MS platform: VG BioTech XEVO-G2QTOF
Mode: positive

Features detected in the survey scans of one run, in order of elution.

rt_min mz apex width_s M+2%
1.47 337.088 4.2e2 3 -
1.47 291.950 3.5e2 3 -
1.47 154.084 2.6e2 1 -
1.47 175.023 1.8e2 4 -
1.47 284.140 1.4e2 2 -
1.47 96.961 1.3e2 2 -
1.48 111.006 3.1e2 3 -
1.48 160.097 1.7e2 2 -
1.48 142.089 1.3e2 1 -
1.48 118.944 1.2e2 1 -
1.48 147.029 2.8e2 4 -
1.48 110.008 2.0e2 1 -
1.48 101.058 1.9e2 1 -
1.48 242.136 1.7e2 2 -
1.48 210.930 1.5e2 2 -
1.48 171.027 1.4e2 2 -
1.48 169.978 1.4e2 2 -
1.48 143.958 1.3e2 1 -
1.48 120.068 1.2e2 2 -
1.48 111.009 3.3e2 2 -
1.49 146.081 2.0e2 2 -
1.49 173.962 1.4e2 2 -
1.49 215.137 1.3e2 1 -
1.49 172.097 3.6e2 8 -
1.49 135.945 2.6e2 9 -
1.49 147.076 1.8e2 13 -
1.49 152.057 1.4e2 1 -
1.49 337.082 2.9e2 2 -
1.49 352.051 2.0e2 3 -
1.49 162.076 1.7e2 2 -
1.49 145.047 1.4e2 3 -
1.50 241.154 3.6e2 2 -
1.50 206.014 2.2e2 1 -
1.50 132.141 1.6e2 1 -
1.50 242.064 1.9e2 1 -
1.50 159.965 1.2e2 2 -
1.50 291.953 4.1e2 4 -
1.50 143.953 1.6e2 2 -
1.51 201.956 5.2e2 4 -
1.51 158.957 4.6e2 1 -
